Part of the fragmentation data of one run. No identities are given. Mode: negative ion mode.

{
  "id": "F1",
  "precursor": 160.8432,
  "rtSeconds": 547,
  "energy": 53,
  "mzs": [78.0769, 160.8435],
  "intensities": [7, 999]
}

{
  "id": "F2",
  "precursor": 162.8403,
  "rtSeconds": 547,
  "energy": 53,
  "mzs": [124.9796, 144.0446, 162.8405],
  "intensities": [7, 8, 999]
}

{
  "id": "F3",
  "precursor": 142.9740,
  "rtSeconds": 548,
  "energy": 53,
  "mzs": [72.9437, 73.8779, 91.9892, 91.9940],
  "intensities": [657, 703, 999, 786]
}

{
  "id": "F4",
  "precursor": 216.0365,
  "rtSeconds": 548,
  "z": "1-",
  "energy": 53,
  "mzs": [64.8990, 65.0731, 80.0925, 91.9932, 137.1413],
  "intensities": [651, 643, 724, 999, 812]
}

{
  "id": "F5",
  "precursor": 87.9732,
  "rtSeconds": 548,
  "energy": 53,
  "mzs": [52.0499, 55.6378, 56.5372, 62.7551, 70.0654, 81.5008],
  "intensities": [845, 999, 775, 794, 801, 907]
}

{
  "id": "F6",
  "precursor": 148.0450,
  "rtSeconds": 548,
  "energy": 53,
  "mzs": [58.1641, 86.5017, 102.8203],
  "intensities": [843, 891, 999]
}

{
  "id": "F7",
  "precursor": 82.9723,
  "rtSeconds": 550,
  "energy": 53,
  "mzs": [50.5917, 57.4398, 66.9592, 76.1986],
  "intensities": [348, 439, 999, 385]
}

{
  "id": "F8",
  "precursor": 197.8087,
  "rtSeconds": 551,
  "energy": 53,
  "mzs": [91.9882, 91.9941, 160.8435, 162.8405, 197.8091],
  "intensities": [23, 16, 385, 999, 317]
}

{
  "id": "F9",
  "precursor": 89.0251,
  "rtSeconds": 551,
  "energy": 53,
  "mzs": [57.1422, 57.5906, 62.4960, 70.2737, 70.8685, 78.2924, 87.0094, 89.0251],
  "intensities": [31, 29, 33, 41, 28, 33, 38, 999]
}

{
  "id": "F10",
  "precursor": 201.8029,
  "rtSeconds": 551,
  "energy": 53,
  "mzs": [61.9870, 91.9896, 91.9949, 151.9865, 164.8373, 166.8344, 201.8036],
  "intensities": [118, 160, 111, 140, 999, 245, 463]
}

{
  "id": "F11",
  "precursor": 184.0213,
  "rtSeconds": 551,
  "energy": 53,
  "mzs": [68.9960, 69.9992, 91.9895, 113.9902],
  "intensities": [999, 227, 278, 224]
}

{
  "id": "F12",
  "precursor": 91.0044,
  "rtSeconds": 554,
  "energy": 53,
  "mzs": [53.2930, 54.5797, 58.0444, 58.4508, 63.6113, 82.0701],
  "intensities": [999, 739, 880, 802, 815, 997]
}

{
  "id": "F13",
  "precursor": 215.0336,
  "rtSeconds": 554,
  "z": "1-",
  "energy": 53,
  "mzs": [51.3610, 59.0140, 101.6852, 136.4704, 147.7144, 215.0338],
  "intensities": [206, 287, 246, 277, 258, 999]
}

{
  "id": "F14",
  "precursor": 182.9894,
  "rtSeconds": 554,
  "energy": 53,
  "mzs": [68.9959, 112.9871],
  "intensities": [999, 244]
}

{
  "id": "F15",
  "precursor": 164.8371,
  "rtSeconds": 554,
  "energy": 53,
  "mzs": [70.0862, 91.9909, 101.0688, 107.0645, 159.8408, 164.8374],
  "intensities": [11, 18, 10, 13, 10, 999]
}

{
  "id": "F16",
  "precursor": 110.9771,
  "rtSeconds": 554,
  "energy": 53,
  "mzs": [79.9577, 80.9657, 91.9898, 100.8829, 109.0919],
  "intensities": [39, 999, 18, 13, 14]
}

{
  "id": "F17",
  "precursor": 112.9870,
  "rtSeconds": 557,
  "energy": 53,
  "mzs": [64.9553, 68.9959, 82.9614, 85.0303, 91.9894, 91.9949, 112.9874],
  "intensities": [11, 999, 20, 15, 17, 15, 43]
}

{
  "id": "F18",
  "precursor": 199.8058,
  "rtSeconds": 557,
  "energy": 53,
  "mzs": [85.9050, 91.9916, 162.8408, 164.8375, 199.8062],
  "intensities": [89, 163, 999, 934, 328]
}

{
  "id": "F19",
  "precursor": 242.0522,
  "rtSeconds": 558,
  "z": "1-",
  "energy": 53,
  "mzs": [61.9884, 91.9901],
  "intensities": [999, 18]
}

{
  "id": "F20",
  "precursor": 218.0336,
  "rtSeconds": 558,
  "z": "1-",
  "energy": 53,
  "mzs": [54.7178, 58.9870, 160.1418, 178.3372],
  "intensities": [774, 658, 845, 999]
}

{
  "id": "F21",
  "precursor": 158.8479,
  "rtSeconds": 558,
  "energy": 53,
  "mzs": [50.5759, 61.2963, 72.7178, 91.9910, 111.5632, 112.3519, 140.9761, 158.8477],
  "intensities": [119, 113, 103, 178, 116, 107, 122, 999]
}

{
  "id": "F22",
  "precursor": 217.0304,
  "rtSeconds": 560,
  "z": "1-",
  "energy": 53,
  "mzs": [54.5771, 62.8453, 63.4346, 72.2762, 76.5936, 107.1183, 150.4826, 162.8126, 217.0311],
  "intensities": [463, 451, 478, 539, 633, 552, 546, 602, 999]
}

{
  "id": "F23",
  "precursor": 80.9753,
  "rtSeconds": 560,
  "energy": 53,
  "mzs": [63.2218, 63.6416, 63.7497, 66.8984],
  "intensities": [999, 849, 900, 814]
}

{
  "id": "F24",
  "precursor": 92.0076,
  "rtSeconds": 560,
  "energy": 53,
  "mzs": [53.5985, 56.1158, 58.6029, 60.7611, 66.6566],
  "intensities": [803, 804, 721, 839, 999]
}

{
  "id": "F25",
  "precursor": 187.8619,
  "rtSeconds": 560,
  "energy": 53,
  "mzs": [61.9883, 76.0738, 91.9882, 91.9936, 99.9269, 141.8694, 144.0688, 159.8801, 172.8433, 187.8635],
  "intensities": [999, 26, 37, 37, 35, 631, 25, 437, 26, 36]
}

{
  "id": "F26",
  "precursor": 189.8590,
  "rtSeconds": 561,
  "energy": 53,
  "mzs": [61.9883, 85.9335, 91.9897, 143.8666, 161.8772, 189.8592],
  "intensities": [999, 33, 48, 605, 405, 43]
}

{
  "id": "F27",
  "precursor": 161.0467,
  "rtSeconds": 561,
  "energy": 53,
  "mzs": [62.0809, 71.0142, 111.8488],
  "intensities": [925, 999, 968]
}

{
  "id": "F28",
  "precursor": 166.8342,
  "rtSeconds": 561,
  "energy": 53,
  "mzs": [60.9569, 68.9959, 70.0710, 91.9910, 149.9945, 166.8344],
  "intensities": [208, 687, 228, 365, 306, 999]
}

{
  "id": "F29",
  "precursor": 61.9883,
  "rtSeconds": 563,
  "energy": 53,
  "mzs": [61.9883],
  "intensities": [999]
}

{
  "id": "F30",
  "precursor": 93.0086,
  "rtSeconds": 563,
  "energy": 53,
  "mzs": [51.7339, 63.4758, 63.6588, 64.5407, 65.0146, 68.5617, 70.8679, 84.2183, 86.6881, 93.0103],
  "intensities": [384, 405, 458, 515, 855, 426, 453, 501, 454, 999]
}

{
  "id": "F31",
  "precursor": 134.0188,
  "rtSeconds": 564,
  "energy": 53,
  "mzs": [61.8860, 72.0175, 91.9906, 94.9904, 107.0378, 116.0088, 134.0194],
  "intensities": [362, 890, 724, 330, 438, 999, 604]
}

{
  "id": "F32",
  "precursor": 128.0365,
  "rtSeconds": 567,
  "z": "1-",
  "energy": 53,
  "mzs": [82.0678, 91.9912, 109.9620, 128.0369],
  "intensities": [64, 77, 55, 999]
}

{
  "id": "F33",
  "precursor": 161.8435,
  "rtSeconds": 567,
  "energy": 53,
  "mzs": [50.8979, 56.0497, 91.9926, 110.8948, 143.8668, 161.8439],
  "intensities": [168, 184, 400, 197, 298, 999]
}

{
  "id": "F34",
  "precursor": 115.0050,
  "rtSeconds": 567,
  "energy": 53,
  "mzs": [68.9964, 71.0140, 91.9897, 92.0668],
  "intensities": [253, 315, 999, 283]
}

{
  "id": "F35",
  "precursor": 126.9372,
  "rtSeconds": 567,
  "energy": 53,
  "mzs": [82.9468, 91.9918, 118.0458, 119.8569],
  "intensities": [999, 407, 231, 245]
}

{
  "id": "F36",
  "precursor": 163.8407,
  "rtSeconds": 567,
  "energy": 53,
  "mzs": [51.8343, 54.3015, 61.6215, 76.4239, 79.6227, 83.3642, 96.3166, 120.3801, 163.8409],
  "intensities": [340, 310, 343, 418, 405, 436, 400, 412, 999]
}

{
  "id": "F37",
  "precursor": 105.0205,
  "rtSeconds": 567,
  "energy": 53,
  "mzs": [59.0139, 64.8833, 72.9935, 75.0092, 79.0490, 86.0620, 91.9902, 105.0209],
  "intensities": [449, 233, 497, 312, 279, 231, 593, 999]
}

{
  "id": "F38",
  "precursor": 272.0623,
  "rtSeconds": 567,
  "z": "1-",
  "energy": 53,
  "mzs": [51.2728, 57.2233, 59.0593, 61.9883, 68.5784, 79.3175, 85.2066, 98.7274, 175.9045, 197.6085],
  "intensities": [45, 45, 51, 999, 51, 50, 52, 57, 57, 58]
}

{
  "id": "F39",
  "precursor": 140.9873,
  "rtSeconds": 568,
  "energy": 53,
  "mzs": [55.8017, 74.9548, 79.4314, 121.2190],
  "intensities": [904, 942, 966, 999]
}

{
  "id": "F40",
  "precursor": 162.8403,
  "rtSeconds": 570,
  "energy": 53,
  "mzs": [52.9534, 91.9922, 97.8574, 102.0190, 162.8404],
  "intensities": [6, 18, 8, 8, 999]
}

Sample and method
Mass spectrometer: Thermo Q Exactive Orbitrap
Run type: pooled QC
This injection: chromatography: HILIC; Merck SeQuant ZIC-HILIC (150 x 2.1 mm, 5 µm); material: Duodenum; sample source: Quality Control; treatment group: Quality Control
Data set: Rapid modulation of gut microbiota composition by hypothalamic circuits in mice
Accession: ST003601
